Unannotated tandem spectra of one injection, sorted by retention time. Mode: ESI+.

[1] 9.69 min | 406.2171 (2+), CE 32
mass=80.9484;height=1067 mass=283.6724;height=1092 mass=406.2144;height=10000 mass=550.6432;height=1035

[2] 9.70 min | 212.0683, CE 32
mass=127.9557;height=778 mass=136.0833;height=339 mass=145.9663;height=1255 mass=151.0748;height=1659 mass=152.0790;height=7256
mass=159.9828;height=904 mass=163.9771;height=344 mass=165.0910;height=880 mass=166.0615;height=237 mass=166.0946;height=7930
mass=166.1196;height=274 mass=177.9932;height=867 mass=194.0895;height=10000 mass=212.0654;height=442

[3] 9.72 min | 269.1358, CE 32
mass=84.9604;height=3035 mass=137.0581;height=2253 mass=139.0730;height=3044 mass=155.0419;height=1354 mass=173.0134;height=1785
mass=269.1393;height=10000

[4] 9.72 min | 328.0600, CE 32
mass=55.9348;height=1471 mass=98.9843;height=1208 mass=164.0832;height=5781 mass=164.1092;height=1026 mass=165.0923;height=1277
mass=166.9669;height=1044 mass=209.9959;height=1191 mass=238.0289;height=10000 mass=314.0433;height=1750

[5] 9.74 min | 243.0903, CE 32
mass=84.9597;height=602 mass=105.0330;height=277 mass=181.0538;height=361 mass=183.0680;height=285 mass=183.9122;height=580
mass=184.9120;height=1126 mass=196.9199;height=901 mass=196.9639;height=272 mass=199.0631;height=479 mass=202.8762;height=370
mass=202.9244;height=280 mass=210.9368;height=512 mass=211.0644;height=2439 mass=214.9321;height=594 mass=220.8839;height=894
mass=228.9219;height=457 mass=228.9993;height=474 mass=229.0752;height=10000

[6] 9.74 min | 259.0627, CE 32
mass=84.9600;height=2395 mass=128.9639;height=552 mass=168.9253;height=1156 mass=179.0152;height=659 mass=183.9118;height=614
mass=185.9287;height=1007 mass=202.9133;height=751 mass=203.9375;height=999 mass=212.9463;height=2954 mass=213.9611;height=919
mass=218.8683;height=2656 mass=219.8772;height=534 mass=227.0350;height=1348 mass=230.9558;height=1428 mass=231.9715;height=662
mass=243.0326;height=945 mass=244.9278;height=1376 mass=245.0461;height=10000

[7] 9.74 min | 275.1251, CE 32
mass=84.9602;height=685 mass=89.9464;height=159 mass=180.9858;height=139 mass=190.8971;height=202 mass=204.9089;height=190
mass=208.9054;height=189 mass=220.8807;height=269 mass=229.0764;height=779 mass=246.8527;height=188 mass=260.8969;height=818
mass=261.0443;height=210 mass=275.1255;height=10000

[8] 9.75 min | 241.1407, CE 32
mass=55.9350;height=766 mass=84.9601;height=941 mass=105.0332;height=2529 mass=182.9435;height=656 mass=183.9123;height=10000
mass=183.9476;height=643 mass=196.9187;height=670 mass=201.9234;height=3557 mass=203.9382;height=1131 mass=208.9883;height=880
mass=209.1172;height=2186 mass=211.0268;height=674 mass=227.0223;height=2478 mass=227.9363;height=3003 mass=229.0020;height=2737
mass=229.9178;height=1039

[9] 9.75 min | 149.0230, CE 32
mass=62.9874;height=844 mass=84.9595;height=10000 mass=149.0242;height=3499

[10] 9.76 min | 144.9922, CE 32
mass=71.0490;height=264 mass=84.9597;height=10000 mass=88.0756;height=210 mass=98.9867;height=940 mass=99.0438;height=963
mass=100.9576;height=255 mass=102.9703;height=1024 mass=116.9987;height=451 mass=127.0383;height=302

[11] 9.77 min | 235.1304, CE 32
mass=84.9594;height=1031 mass=100.9916;height=435 mass=102.0554;height=460 mass=188.9687;height=444 mass=189.0444;height=818
mass=202.8967;height=373 mass=203.1040;height=807 mass=207.0533;height=1247 mass=220.9063;height=405 mass=220.9907;height=438
mass=221.0445;height=459 mass=235.1323;height=10000

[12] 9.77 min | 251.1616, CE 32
mass=84.9600;height=1895 mass=98.9844;height=954 mass=161.0119;height=1479 mass=173.0115;height=1508 mass=174.9556;height=942
mass=188.9703;height=5420 mass=191.0583;height=768 mass=192.9647;height=1412 mass=193.0842;height=930 mass=204.9681;height=1227
mass=205.0109;height=909 mass=206.9802;height=10000 mass=218.9798;height=4438 mass=220.9980;height=1141 mass=223.0153;height=895
mass=236.1516;height=829 mass=236.9460;height=907 mass=236.9912;height=6421

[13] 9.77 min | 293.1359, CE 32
mass=84.9597;height=2103 mass=97.1009;height=1447 mass=102.9467;height=1135 mass=118.9446;height=1154 mass=202.8689;height=1204
mass=218.8695;height=2343 mass=220.8831;height=3909 mass=230.8874;height=1805 mass=233.1152;height=1974 mass=243.0332;height=1858
mass=247.0519;height=1117 mass=248.8987;height=4346 mass=261.0451;height=1990 mass=261.9081;height=1198 mass=264.8246;height=2389
mass=266.9124;height=1786 mass=279.9186;height=2751 mass=293.1320;height=10000

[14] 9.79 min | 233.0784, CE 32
mass=56.9656;height=499 mass=84.9599;height=2291 mass=99.0800;height=1097 mass=100.9911;height=836 mass=155.0381;height=2311
mass=156.9920;height=474 mass=171.0067;height=828 mass=173.0485;height=8062 mass=175.0022;height=735 mass=183.0333;height=668
mass=186.9998;height=1073 mass=189.0171;height=1782 mass=191.0600;height=1703 mass=201.0456;height=10000 mass=205.0111;height=2456
mass=219.0291;height=4150 mass=219.0654;height=658 mass=233.0790;height=4663

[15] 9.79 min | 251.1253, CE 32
mass=62.9705;height=436 mass=84.9605;height=1004 mass=98.9838;height=749 mass=161.0110;height=1116 mass=173.0106;height=866
mass=174.9539;height=833 mass=188.9694;height=4509 mass=192.9668;height=806 mass=206.9802;height=6880 mass=218.9808;height=3066
mass=220.9957;height=706 mass=236.9469;height=621 mass=236.9923;height=4478 mass=251.1222;height=10000

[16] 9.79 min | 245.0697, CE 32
mass=84.9595;height=8262 mass=183.9122;height=10000 mass=199.0260;height=1893 mass=199.0658;height=4673 mass=199.9437;height=2805
mass=201.9231;height=3110 mass=202.8755;height=2069 mass=203.0605;height=2085 mass=203.8820;height=2135 mass=212.9474;height=2664
mass=213.9590;height=3337 mass=217.0756;height=5049 mass=217.9542;height=4397 mass=218.8670;height=5083 mass=220.8852;height=4292
mass=231.0487;height=2296 mass=231.9719;height=2781 mass=235.0848;height=1768

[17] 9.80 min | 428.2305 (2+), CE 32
mass=80.1706;height=84 mass=157.8069;height=85 mass=353.4739;height=88 mass=353.5902;height=88 mass=428.2304;height=10000
mass=833.4623;height=653 mass=834.4516;height=175

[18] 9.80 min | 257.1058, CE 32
mass=84.9596;height=3323 mass=168.9289;height=696 mass=182.9097;height=1083 mass=186.9393;height=961 mass=196.9263;height=567
mass=198.9025;height=1100 mass=200.9203;height=1433 mass=210.9491;height=784 mass=214.9351;height=1250 mass=216.9160;height=1794
mass=224.9191;height=2522 mass=225.0814;height=1759 mass=229.0736;height=1365 mass=234.9223;height=573 mass=242.9295;height=10000
mass=243.0384;height=638 mass=243.0913;height=5762 mass=243.9319;height=570

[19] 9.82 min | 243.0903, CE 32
mass=84.9602;height=779 mass=152.9321;height=325 mass=181.0536;height=398 mass=181.9167;height=381 mass=183.9121;height=534
mass=184.9140;height=1221 mass=196.9220;height=1154 mass=199.0645;height=717 mass=202.8744;height=668 mass=202.9220;height=561
mass=210.9379;height=556 mass=211.0637;height=2502 mass=214.9292;height=429 mass=220.8848;height=990 mass=228.9221;height=828
mass=228.9590;height=343 mass=229.0038;height=493 mass=229.0750;height=10000

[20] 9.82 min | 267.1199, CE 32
mass=84.9592;height=9678 mass=163.0686;height=5552 mass=210.9186;height=5562 mass=235.1289;height=10000 mass=252.8896;height=6077

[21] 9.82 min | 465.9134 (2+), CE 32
mass=158.9283;height=8886 mass=490.3900;height=10000

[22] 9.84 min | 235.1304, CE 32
mass=84.9595;height=8391 mass=99.1213;height=3084 mass=102.0553;height=4013 mass=189.0453;height=7747 mass=202.8979;height=3462
mass=202.9861;height=4169 mass=203.1050;height=6551 mass=207.0528;height=10000 mass=220.9042;height=6484 mass=220.9887;height=5293
mass=227.9886;height=4138

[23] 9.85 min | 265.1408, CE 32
mass=84.9597;height=4580 mass=146.9738;height=1817 mass=153.1284;height=1446 mass=172.9776;height=1789 mass=176.9012;height=1918
mass=188.9682;height=2030 mass=190.8764;height=2533 mass=190.9855;height=2848 mass=202.9859;height=6385 mass=208.8834;height=2892
mass=220.9943;height=10000 mass=232.9981;height=4967 mass=233.1149;height=7659 mass=237.9089;height=4357 mass=251.0063;height=4720

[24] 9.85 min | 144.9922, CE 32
mass=56.9647;height=219 mass=71.0496;height=227 mass=84.9598;height=10000 mass=98.9868;height=841 mass=99.0438;height=887
mass=100.9586;height=315 mass=102.9702;height=800 mass=116.9990;height=495 mass=143.1185;height=242

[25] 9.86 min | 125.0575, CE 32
mass=62.9355;height=417 mass=78.9966;height=596 mass=80.0491;height=337 mass=82.0649;height=498 mass=92.9008;height=3652
mass=92.9492;height=909 mass=93.0128;height=2324 mass=95.9333;height=459 mass=96.9403;height=317 mass=97.0076;height=1130
mass=97.0761;height=388 mass=107.0297;height=322 mass=108.0440;height=573 mass=108.9413;height=1788 mass=110.9122;height=315
mass=110.9568;height=1359 mass=111.0233;height=10000 mass=125.0582;height=811

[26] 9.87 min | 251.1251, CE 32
mass=67.0766;height=648 mass=84.9608;height=1600 mass=98.9850;height=1127 mass=99.0810;height=654 mass=105.8985;height=632
mass=149.0236;height=748 mass=161.0113;height=1093 mass=173.0110;height=1406 mass=174.9550;height=924 mass=188.9690;height=5239
mass=192.9654;height=1091 mass=204.9661;height=743 mass=205.0092;height=1166 mass=206.9796;height=8760 mass=218.9795;height=4417
mass=220.9965;height=1060 mass=236.9911;height=5786 mass=251.1236;height=10000

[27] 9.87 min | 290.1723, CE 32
mass=54.9427;height=83 mass=59.0416;height=100 mass=84.9597;height=181 mass=188.8952;height=95 mass=192.1001;height=130
mass=203.8807;height=243 mass=208.8820;height=107 mass=216.8892;height=166 mass=218.8678;height=439 mass=220.8861;height=129
mass=230.9069;height=118 mass=258.0545;height=289 mass=262.8291;height=110 mass=272.1605;height=172 mass=290.1725;height=10000

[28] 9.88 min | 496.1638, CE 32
mass=175.0213;height=704 mass=193.0309;height=745 mass=202.0643;height=1133 mass=203.0164;height=574 mass=233.0277;height=949
mass=235.0430;height=1826 mass=303.8063;height=757 mass=319.8031;height=588 mass=320.1315;height=10000 mass=419.8556;height=922
mass=481.8879;height=740 mass=496.1627;height=4102

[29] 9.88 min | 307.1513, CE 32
mass=51.9407;height=854 mass=70.9745;height=841 mass=84.9594;height=1366 mass=206.8885;height=1893 mass=218.8715;height=1027
mass=307.1549;height=10000

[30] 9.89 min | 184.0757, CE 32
mass=88.9529;height=634 mass=98.9841;height=938 mass=104.9484;height=784 mass=106.9640;height=1277 mass=127.0157;height=380
mass=129.0718;height=487 mass=152.9693;height=1009 mass=170.9361;height=369 mass=184.0747;height=10000

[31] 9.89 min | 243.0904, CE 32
mass=56.9647;height=342 mass=84.9593;height=908 mass=168.9260;height=350 mass=183.9134;height=837 mass=184.9123;height=1669
mass=196.9203;height=895 mass=199.0629;height=581 mass=200.9217;height=369 mass=202.8738;height=643 mass=202.9258;height=392
mass=210.9372;height=902 mass=211.0638;height=2576 mass=214.9301;height=684 mass=220.8815;height=859 mass=228.9386;height=826
mass=228.9985;height=596 mass=229.0751;height=10000 mass=243.0878;height=356

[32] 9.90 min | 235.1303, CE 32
mass=84.9599;height=1401 mass=163.0297;height=732 mass=170.9586;height=824 mass=179.1076;height=483 mass=188.9704;height=657
mass=189.0440;height=1127 mass=202.9861;height=491 mass=206.9780;height=569 mass=207.0547;height=1479 mass=220.9053;height=651
mass=220.9847;height=521 mass=235.1323;height=10000

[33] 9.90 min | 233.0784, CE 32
mass=56.9655;height=490 mass=84.9597;height=2100 mass=99.0807;height=730 mass=100.9914;height=869 mass=155.0379;height=3074
mass=156.9919;height=580 mass=171.0066;height=731 mass=173.0144;height=444 mass=173.0486;height=8232 mass=175.0019;height=643
mass=183.0333;height=730 mass=187.0016;height=616 mass=189.0165;height=1353 mass=191.0591;height=2042 mass=201.0457;height=10000
mass=205.0115;height=2319 mass=215.0822;height=803 mass=219.0223;height=4131

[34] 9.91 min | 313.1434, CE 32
mass=57.0700;height=394 mass=84.9601;height=402 mass=91.0543;height=3486 mass=123.1576;height=299 mass=149.0238;height=1509
mass=169.1631;height=310 mass=181.0854;height=331 mass=265.0199;height=592 mass=266.8698;height=384 mass=281.0502;height=2104
mass=283.0309;height=1453 mass=297.0468;height=604 mass=299.0620;height=10000 mass=300.0571;height=320

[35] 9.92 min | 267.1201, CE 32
mass=84.9603;height=1268 mass=178.8970;height=1079 mass=207.1010;height=929 mass=222.9953;height=991 mass=235.1321;height=1329
mass=267.1183;height=10000

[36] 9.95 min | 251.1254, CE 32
mass=84.9599;height=1465 mass=98.9841;height=1334 mass=161.0106;height=1506 mass=173.0109;height=1192 mass=174.9527;height=871
mass=188.9698;height=5664 mass=206.9800;height=8467 mass=208.8861;height=815 mass=218.9792;height=4353 mass=220.9944;height=895
mass=233.2383;height=737 mass=236.9919;height=5874 mass=251.1250;height=10000

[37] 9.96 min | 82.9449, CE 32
mass=55.0545;height=10000 mass=56.0498;height=1529 mass=82.9450;height=585

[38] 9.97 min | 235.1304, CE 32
mass=62.0250;height=492 mass=84.9600;height=1355 mass=98.9739;height=540 mass=100.9909;height=547 mass=102.0556;height=685
mass=114.9494;height=488 mass=155.2028;height=551 mass=163.0291;height=723 mass=174.9008;height=790 mass=179.1085;height=551
mass=188.9718;height=958 mass=189.0436;height=987 mass=193.1228;height=618 mass=206.9818;height=590 mass=207.0559;height=1147
mass=220.9054;height=1096 mass=220.9863;height=578 mass=235.1324;height=10000

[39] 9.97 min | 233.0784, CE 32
mass=56.9652;height=408 mass=84.9598;height=2189 mass=99.0808;height=909 mass=100.9911;height=930 mass=155.0381;height=2781
mass=156.9919;height=727 mass=171.0065;height=756 mass=173.0486;height=8462 mass=175.0017;height=573 mass=183.0348;height=714
mass=186.9992;height=1026 mass=189.0163;height=1362 mass=191.0594;height=1530 mass=201.0460;height=10000 mass=205.0131;height=2487
mass=215.0818;height=461 mass=219.0214;height=4001 mass=233.0778;height=3176

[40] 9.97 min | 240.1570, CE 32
mass=87.1217;height=452 mass=102.9490;height=546 mass=104.9634;height=788 mass=105.0338;height=1534 mass=165.0534;height=623
mass=181.9170;height=2344 mass=198.9278;height=604 mass=199.9264;height=762 mass=222.1471;height=7002 mass=226.0484;height=1466
mass=226.9212;height=548 mass=227.0248;height=456 mass=229.0022;height=617 mass=240.1585;height=10000

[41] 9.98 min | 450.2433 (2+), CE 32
mass=63.9585;height=98 mass=106.8551;height=102 mass=112.5531;height=116 mass=112.5678;height=117 mass=120.0500;height=125
mass=203.8838;height=209 mass=228.2568;height=109 mass=303.8081;height=189 mass=307.8013;height=207 mass=401.8503;height=115
mass=405.8730;height=202 mass=419.8587;height=231 mass=450.2432;height=10000 mass=523.5060;height=126 mass=877.5015;height=631
mass=878.5142;height=151

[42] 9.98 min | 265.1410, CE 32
mass=51.9397;height=1770 mass=84.9596;height=5833 mass=176.8985;height=2254 mass=188.9673;height=1815 mass=190.8733;height=3127
mass=190.9897;height=2602 mass=194.9110;height=2221 mass=202.9847;height=7594 mass=208.8837;height=2852 mass=220.9958;height=10000
mass=232.9279;height=2268 mass=232.9966;height=4410 mass=237.9103;height=3691 mass=251.0081;height=3825

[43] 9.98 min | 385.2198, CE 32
mass=70.2220;height=237 mass=74.6340;height=272 mass=89.0519;height=250 mass=159.6065;height=294 mass=175.7271;height=284
mass=385.2204;height=10000

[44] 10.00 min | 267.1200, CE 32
mass=84.9599;height=2025 mass=89.0736;height=622 mass=137.0589;height=723 mass=179.8721;height=724 mass=252.8988;height=1007
mass=267.1196;height=10000

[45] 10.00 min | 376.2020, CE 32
mass=94.0441;height=93 mass=94.0553;height=76 mass=296.1276;height=154 mass=315.1829;height=100 mass=333.1977;height=143
mass=344.1782;height=213 mass=346.1562;height=413 mass=361.1889;height=352 mass=376.2016;height=10000

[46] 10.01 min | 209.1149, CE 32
mass=72.9372;height=1497 mass=84.9597;height=9673 mass=90.9476;height=837 mass=99.0806;height=1292 mass=104.9629;height=641
mass=114.9842;height=1929 mass=118.9441;height=608 mass=130.9786;height=2191 mass=131.0006;height=942 mass=132.9949;height=1926
mass=144.9814;height=1138 mass=148.9907;height=2627 mass=158.9731;height=3887 mass=162.9918;height=2142 mass=176.9839;height=10000
mass=177.0140;height=861 mass=197.9300;height=646 mass=209.1173;height=8975

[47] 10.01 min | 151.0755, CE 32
mass=56.9425;height=1515 mass=72.9372;height=3018 mass=74.9530;height=1182 mass=84.9600;height=410 mass=86.9532;height=4814
mass=88.9327;height=729 mass=88.9685;height=7100 mass=89.9402;height=508 mass=90.9480;height=925 mass=95.0495;height=455
mass=102.9477;height=1978 mass=104.9635;height=10000 mass=118.9433;height=557 mass=118.9791;height=3684 mass=122.9747;height=729
mass=123.0442;height=811 mass=136.9894;height=1047 mass=151.0764;height=401

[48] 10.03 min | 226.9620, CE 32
mass=84.9596;height=6860 mass=90.9766;height=2345 mass=93.9126;height=426 mass=99.0799;height=560 mass=102.9711;height=655
mass=134.9579;height=827 mass=158.9641;height=748 mass=159.0141;height=978 mass=180.9647;height=727 mass=182.9903;height=1267
mass=194.9358;height=685 mass=195.0995;height=10000 mass=209.1147;height=6094 mass=209.1562;height=530 mass=212.9467;height=5327
mass=212.9966;height=1093 mass=213.0940;height=589

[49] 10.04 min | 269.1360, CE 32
mass=62.9053;height=1091 mass=80.9473;height=1186 mass=84.9594;height=2773 mass=85.0895;height=1019 mass=139.0731;height=2024
mass=173.0502;height=1054 mass=222.8991;height=1780 mass=269.1368;height=10000

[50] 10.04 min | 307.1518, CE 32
mass=78.0251;height=1201 mass=204.8746;height=1356 mass=219.8724;height=1343 mass=307.1505;height=10000

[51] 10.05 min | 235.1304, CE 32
mass=84.9598;height=10000 mass=145.0173;height=2842 mass=179.1082;height=3808 mass=188.9690;height=5166 mass=189.0448;height=7052
mass=202.8969;height=3526 mass=207.0538;height=8036 mass=220.9084;height=5351

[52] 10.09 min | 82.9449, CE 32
mass=55.0546;height=10000 mass=56.0495;height=1643

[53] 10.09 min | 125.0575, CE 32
mass=69.0334;height=320 mass=78.9972;height=645 mass=79.0543;height=366 mass=82.0657;height=341 mass=92.9011;height=3745
mass=92.9499;height=880 mass=93.0132;height=2001 mass=95.9333;height=359 mass=96.9411;height=356 mass=97.0075;height=1445
mass=97.0763;height=294 mass=107.0850;height=329 mass=108.0442;height=659 mass=108.9409;height=2039 mass=110.9124;height=375
mass=110.9566;height=1600 mass=111.0234;height=10000 mass=125.0582;height=882

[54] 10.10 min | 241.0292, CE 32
mass=55.9349;height=1333 mass=72.9356;height=770 mass=84.9603;height=2207 mass=99.0806;height=807 mass=105.0341;height=3008
mass=183.9129;height=10000 mass=196.9178;height=1683 mass=201.9230;height=2966 mass=209.1155;height=5195 mass=210.9882;height=967
mass=227.0248;height=3455 mass=227.9386;height=3062 mass=229.0034;height=3572 mass=229.9140;height=1207 mass=241.0331;height=5825

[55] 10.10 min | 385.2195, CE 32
mass=51.9671;height=167 mass=53.3505;height=131 mass=80.9481;height=153 mass=85.2367;height=154 mass=385.2196;height=10000

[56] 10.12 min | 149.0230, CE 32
mass=54.5650;height=683 mass=57.7010;height=725 mass=63.4057;height=776 mass=80.2031;height=739 mass=84.9599;height=10000
mass=149.0236;height=3289

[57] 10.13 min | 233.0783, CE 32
mass=56.9652;height=492 mass=84.9598;height=2500 mass=99.0808;height=892 mass=100.9907;height=876 mass=115.0069;height=406
mass=127.0074;height=491 mass=155.0382;height=2554 mass=156.9913;height=334 mass=171.0065;height=760 mass=173.0488;height=7563
mass=175.0014;height=616 mass=183.0325;height=576 mass=187.0004;height=936 mass=189.0167;height=1311 mass=191.0591;height=1781
mass=201.0455;height=10000 mass=205.0114;height=1902 mass=219.0218;height=4062

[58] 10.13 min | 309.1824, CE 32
mass=72.9371;height=775 mass=80.9482;height=311 mass=84.9377;height=262 mass=84.9600;height=312 mass=109.0647;height=261
mass=190.8736;height=1060 mass=191.8796;height=258 mass=206.8667;height=500 mass=208.8835;height=2194 mass=218.8692;height=920
mass=224.8781;height=336 mass=236.8787;height=857 mass=262.8896;height=1098 mass=263.8798;height=285 mass=294.9581;height=278
mass=309.1860;height=10000

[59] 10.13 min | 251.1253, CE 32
mass=84.9598;height=1170 mass=98.9845;height=1255 mass=161.0113;height=964 mass=173.0122;height=1390 mass=174.9541;height=1016
mass=188.9697;height=5034 mass=192.9619;height=1259 mass=195.1172;height=1412 mass=206.9812;height=7490 mass=209.1308;height=637
mass=218.9803;height=4102 mass=219.0499;height=2037 mass=219.0931;height=653 mass=236.9909;height=4980 mass=251.1248;height=10000

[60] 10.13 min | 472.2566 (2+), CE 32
mass=65.5736;height=121 mass=90.1680;height=140 mass=118.0714;height=130 mass=233.2656;height=148 mass=302.7977;height=148
mass=342.1244;height=215 mass=360.1359;height=216 mass=380.9356;height=156 mass=472.2568;height=10000 mass=921.5259;height=822
mass=922.5302;height=276

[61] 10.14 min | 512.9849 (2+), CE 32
mass=86.0959;height=1980 mass=92.8493;height=1830 mass=109.8606;height=1941 mass=110.0715;height=10000 mass=121.4162;height=1842
mass=263.1373;height=2327 mass=412.6988;height=4299 mass=448.6985;height=3865 mass=512.9802;height=2473 mass=604.2911;height=2744

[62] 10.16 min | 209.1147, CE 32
mass=72.9373;height=1229 mass=80.9479;height=630 mass=84.9598;height=10000 mass=90.9478;height=1228 mass=99.0802;height=1251
mass=102.9474;height=658 mass=102.9697;height=938 mass=114.9842;height=1646 mass=130.9816;height=2123 mass=131.0002;height=878
mass=132.9947;height=1964 mass=144.9793;height=2202 mass=148.9896;height=1573 mass=158.9739;height=2412 mass=162.9923;height=1627
mass=176.9840;height=9712 mass=194.9919;height=1002 mass=209.1186;height=5278

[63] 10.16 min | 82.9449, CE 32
mass=53.0028;height=509 mass=55.0546;height=10000 mass=56.0499;height=1892 mass=82.9449;height=664

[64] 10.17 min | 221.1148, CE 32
mass=84.9599;height=2252 mass=90.9767;height=1307 mass=99.0801;height=522 mass=118.9805;height=620 mass=133.0179;height=399
mass=142.9996;height=737 mass=144.9960;height=1011 mass=160.9874;height=720 mass=161.0130;height=1412 mass=163.0073;height=2568
mass=175.0057;height=1775 mass=179.0235;height=760 mass=207.0139;height=1124 mass=221.1164;height=10000

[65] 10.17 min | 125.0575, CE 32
mass=62.9359;height=437 mass=69.0337;height=430 mass=78.9975;height=791 mass=79.0543;height=343 mass=92.9011;height=3726
mass=92.9496;height=852 mass=93.0127;height=2063 mass=95.9336;height=500 mass=97.0077;height=1063 mass=97.0648;height=294
mass=97.0772;height=316 mass=107.0283;height=396 mass=107.0866;height=395 mass=108.0447;height=718 mass=108.9411;height=2091
mass=110.9133;height=621 mass=110.9571;height=1494 mass=111.0233;height=10000

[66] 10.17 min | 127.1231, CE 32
mass=80.9928;height=588 mass=82.0644;height=357 mass=84.0809;height=481 mass=94.8989;height=255 mass=95.0084;height=1516
mass=99.0033;height=1356 mass=100.0747;height=457 mass=111.0220;height=376 mass=113.0189;height=10000 mass=127.1219;height=242

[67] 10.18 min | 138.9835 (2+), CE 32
mass=110.2479;height=9866 mass=125.0392;height=10000 mass=219.9085;height=9939

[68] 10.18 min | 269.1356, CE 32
mass=57.9861;height=701 mass=84.9596;height=2069 mass=95.9125;height=699 mass=139.0730;height=1327 mass=151.9185;height=670
mass=173.0496;height=1078 mass=175.0445;height=710 mass=222.8990;height=1281 mass=223.9500;height=767 mass=237.0791;height=1026
mass=245.9616;height=735 mass=254.8451;height=892 mass=255.0874;height=1683 mass=269.1359;height=10000

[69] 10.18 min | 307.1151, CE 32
mass=80.9488;height=7263 mass=140.8143;height=7316 mass=220.8759;height=7897 mass=222.8846;height=9020 mass=289.1077;height=8900
mass=292.9284;height=10000

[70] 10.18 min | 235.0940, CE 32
mass=84.9595;height=5779 mass=106.9633;height=1889 mass=118.9446;height=1770 mass=163.0272;height=2405 mass=188.9664;height=3112
mass=189.0435;height=4067 mass=193.0027;height=1776 mass=202.8953;height=2061 mass=203.0501;height=1909 mass=207.0528;height=4692
mass=235.0914;height=10000

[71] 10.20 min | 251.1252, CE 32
mass=84.9599;height=814 mass=98.9839;height=743 mass=146.9725;height=524 mass=161.0098;height=925 mass=173.0108;height=1650
mass=174.9537;height=574 mass=188.9693;height=3467 mass=204.9657;height=524 mass=206.9800;height=5884 mass=208.8853;height=475
mass=218.9774;height=2008 mass=219.0554;height=706 mass=236.9906;height=3438 mass=251.1269;height=10000

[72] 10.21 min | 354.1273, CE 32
mass=221.1090;height=3503 mass=222.0689;height=928 mass=264.1498;height=3264 mass=288.1516;height=1333 mass=306.1587;height=7373
mass=312.1173;height=3044 mass=354.1255;height=10000

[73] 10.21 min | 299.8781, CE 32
mass=141.0917;height=7718 mass=195.8751;height=3214 mass=197.8908;height=2954 mass=211.1336;height=7064 mass=219.8755;height=2163
mass=240.1519;height=3005 mass=248.8608;height=1970 mass=255.8642;height=6577 mass=273.8689;height=2227 mass=282.0545;height=3395
mass=285.8588;height=10000 mass=286.0517;height=2849

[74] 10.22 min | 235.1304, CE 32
mass=84.9598;height=1726 mass=100.9913;height=762 mass=128.9878;height=449 mass=139.1124;height=570 mass=170.9571;height=577
mass=179.1086;height=589 mass=188.9717;height=903 mass=189.0072;height=569 mass=189.0445;height=1344 mass=202.8956;height=548
mass=203.0624;height=620 mass=206.9245;height=597 mass=207.0539;height=1445 mass=220.9075;height=1175 mass=220.9841;height=707
mass=221.0336;height=522 mass=235.1327;height=10000

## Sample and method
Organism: Homo sapiens
Acquired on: Thermo Q Exactive HF-X Orbitrap
Study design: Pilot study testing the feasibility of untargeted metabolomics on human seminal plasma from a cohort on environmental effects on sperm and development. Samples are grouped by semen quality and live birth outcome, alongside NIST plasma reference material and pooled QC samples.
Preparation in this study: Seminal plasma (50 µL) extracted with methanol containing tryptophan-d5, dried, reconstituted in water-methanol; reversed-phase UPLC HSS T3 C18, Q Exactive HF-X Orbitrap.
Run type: standard
Material: NIST SRM 1950 blood plasma
Sample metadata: chromatography: Reversed phase; Acquity UPLC HSS T3 C18 (100 x 2.1mm, 1.8um)
Study: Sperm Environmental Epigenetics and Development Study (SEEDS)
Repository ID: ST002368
